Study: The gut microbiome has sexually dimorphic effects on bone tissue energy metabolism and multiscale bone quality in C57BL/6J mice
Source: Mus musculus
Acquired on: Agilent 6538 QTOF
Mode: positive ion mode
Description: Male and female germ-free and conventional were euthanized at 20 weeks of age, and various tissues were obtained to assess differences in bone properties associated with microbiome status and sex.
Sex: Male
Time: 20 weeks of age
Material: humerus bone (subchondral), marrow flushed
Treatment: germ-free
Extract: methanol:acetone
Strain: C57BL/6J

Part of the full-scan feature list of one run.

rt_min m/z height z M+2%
6.27 124.272 3.0e3 - -
6.27 101.114 2.2e3 - -
6.29 546.279 8.8e3 - -
6.29 549.828 4.3e3 - -
6.31 120.907 8.4e3 - -
6.31 570.272 4.8e3 - -
6.31 162.123 4.2e3 - -
6.31 527.304 3.7e3 - -
6.31 182.958 2.2e3 - -
6.31 107.070 2.0e3 - -
6.31 116.106 1.8e3 - -
6.34 548.288 2.9e3 - -
6.36 113.068 8.9e3 - -
6.36 126.089 3.4e3 - -
6.36 124.450 1.5e3 - -
6.38 526.306 7.5e3 - -
6.38 254.144 3.1e3 - -
6.38 117.957 2.4e3 - -
6.38 124.326 2.2e3 - -
6.38 139.984 1.6e3 - -
6.40 139.100 4.7e3 - -
6.40 137.922 3.9e3 - -
6.40 226.152 2.6e3 - -
6.43 589.677 5.1e3 - -
6.43 217.097 4.6e3 - -
6.43 116.102 2.4e3 - -
6.45 167.152 3.8e3 - -
6.45 545.279 3.3e3 - -
6.47 137.962 8.2e3 - -
6.47 124.408 1.7e3 - -
6.50 139.104 4.4e3 - -
6.50 643.279 2.2e3 - -
6.50 141.134 2.0e3 - -
6.52 568.289 9.4e3 2 -
6.52 186.100 2.8e3 - -
6.52 571.843 2.7e3 - -
6.52 230.092 2.3e3 - -
6.52 127.028 2.3e3 - -
6.52 545.783 2.0e3 - -
6.52 124.349 2.0e3 - -
6.54 107.965 7.1e3 - -
6.54 128.960 4.8e3 - -
6.54 217.103 4.3e3 - -
6.54 124.202 2.7e3 - -
6.54 188.031 2.2e3 - -
6.54 132.099 1.8e3 - -
6.56 102.053 6.0e3 - -
6.59 604.019 5.8e3 3 -
6.61 210.013 9.0e3 - -
6.61 129.929 2.2e3 - -
6.61 146.014 2.2e3 - -
6.63 110.005 5.4e3 - -
6.63 139.121 3.8e3 - -
6.63 166.047 3.4e3 - -
6.63 124.342 1.5e3 - -
6.65 149.021 5.4e3 - -
6.65 198.121 2.9e3 - -
6.65 128.140 2.7e3 - -
6.65 279.927 2.2e3 - -
6.65 567.791 2.2e3 - -
6.65 122.080 2.1e3 - -
6.65 114.088 1.8e3 - -
6.68 149.935 2.5e3 - -
6.68 191.038 1.6e3 - -
6.70 725.546 6.2e3 - -
6.72 308.096 7.7e3 - -
6.72 593.856 4.5e3 - -
6.72 137.922 2.4e3 - -
6.72 183.052 2.0e3 - -
6.75 590.801 5.4e3 - -
6.75 395.872 4.4e3 - -
6.77 203.145 6.6e3 - -
6.77 126.997 3.8e3 - -
6.77 141.933 3.4e3 - -
6.77 100.928 3.2e3 - -
6.77 124.245 2.2e3 - -
6.77 182.958 2.1e3 - -
6.79 118.907 1.0e4 - -
6.79 125.964 2.3e3 - -
6.79 333.995 2.2e3 - -
6.79 213.861 1.9e3 - -
6.81 589.305 4.4e3 2 -
6.81 331.996 2.7e3 - -
6.81 116.970 2.5e3 - -
6.81 124.229 2.1e3 - -
6.86 658.228 2.4e3 - -
6.88 102.951 8.6e3 - -
6.88 531.240 2.9e3 - -
6.90 658.299 3.8e3 - -
6.90 116.947 2.3e3 - -
6.93 410.551 6.7e3 - -
6.93 311.628 4.4e3 - -
6.95 291.644 5.5e3 - -
6.95 612.820 5.4e3 - -
6.95 124.191 2.2e3 - -
7.00 280.649 1.0e4 - -
7.00 543.316 6.4e3 - -
7.00 113.939 4.6e3 - -
7.00 124.994 3.8e3 - -
7.02 314.027 9.2e3 - -
7.02 279.642 9.1e3 - -
7.02 611.314 5.3e3 - -
7.02 316.021 3.9e3 - -
7.04 580.281 9.4e3 - -
7.04 111.513 9.0e3 - -
7.04 596.257 6.4e3 - -
7.04 239.234 6.2e3 - -
7.04 237.987 4.9e3 - -
7.04 459.241 4.8e3 - -
7.04 112.987 3.9e3 - -
7.04 296.050 3.7e3 - -
7.04 295.188 3.3e3 - -
7.06 175.118 8.1e3 - -
7.06 118.919 7.8e3 - -
7.06 141.953 5.6e3 - -
7.06 139.121 3.2e3 - -
7.09 274.669 7.9e3 - -
7.13 468.303 6.8e3 - -
7.13 198.121 6.3e3 - -
7.13 120.968 5.5e3 - -
7.13 116.069 3.7e3 - -
7.13 139.100 2.8e3 - -
7.13 226.152 2.4e3 - -
7.15 634.331 8.0e3 2 -
7.15 154.129 7.2e3 - -
7.15 220.854 3.9e3 - -
7.15 236.076 3.9e3 - -
7.15 162.123 2.7e3 - -
7.18 268.638 6.3e3 - -
7.18 566.309 5.2e3 - -
7.18 633.333 4.9e3 2 -
7.18 217.103 4.4e3 - -
7.18 611.314 2.5e3 - -
7.20 118.915 8.5e3 - -
7.20 133.964 2.5e3 - -
7.22 120.078 2.9e3 - -
7.22 104.954 2.1e3 - -
7.24 133.036 2.8e3 - -
7.24 160.947 2.4e3 - -
7.29 146.064 4.7e3 - -
7.29 102.937 2.2e3 - -
7.29 288.014 2.0e3 - -
7.29 305.154 1.8e3 - -
7.31 115.960 6.6e3 - -
7.34 655.340 4.5e3 2 -
7.34 438.245 3.1e3 - -
7.34 149.935 2.7e3 - -
7.34 221.874 2.2e3 - -
7.34 124.202 1.8e3 - -
7.36 204.884 7.3e3 - -
7.36 656.338 7.0e3 2 -
7.36 137.102 6.6e3 - -
7.38 232.886 2.6e3 - -
7.38 197.891 2.6e3 - -
7.38 206.885 1.7e3 - -
7.40 162.916 6.1e3 - -
7.40 116.947 3.5e3 - -
7.40 134.093 3.3e3 - -
7.40 123.154 2.0e3 - -
7.43 231.905 5.8e3 - -
7.43 217.103 3.9e3 - -
7.45 114.914 7.6e3 - -
7.45 143.995 6.2e3 - -
7.45 113.935 4.1e3 - -
7.45 121.086 2.3e3 - -
7.45 100.939 2.0e3 - -
7.45 159.965 2.0e3 - -
7.45 124.229 1.6e3 - -
7.47 117.957 2.2e3 - -
7.49 141.953 6.4e3 - -
7.49 256.902 2.6e3 - -
7.49 318.871 2.5e3 - -
7.52 115.975 7.2e3 - -
7.52 677.352 4.1e3 2 -
7.52 220.854 3.0e3 - -
7.52 295.188 1.8e3 - -
7.52 124.287 1.6e3 - -
7.54 678.357 7.4e3 2 -
7.54 130.084 6.0e3 - -
7.54 452.920 5.8e3 3 -
7.54 459.897 4.4e3 - -
7.54 447.246 2.6e3 - -
7.54 704.363 1.9e3 - -
7.56 114.955 7.8e3 - -
7.56 142.974 4.9e3 - -
7.56 140.915 4.3e3 - -
7.56 139.117 3.6e3 - -
7.56 147.108 3.5e3 - -
7.59 217.097 4.7e3 - -
7.59 205.905 4.1e3 - -
7.59 126.097 2.7e3 - -
7.59 318.871 2.5e3 - -
7.59 191.072 2.5e3 - -
7.59 292.875 2.5e3 - -
7.59 101.990 2.4e3 - -
7.59 125.964 2.2e3 - -
7.59 131.959 1.8e3 - -
7.61 156.074 8.5e3 - -
7.61 168.111 2.9e3 - -
7.61 282.902 1.7e3 - -
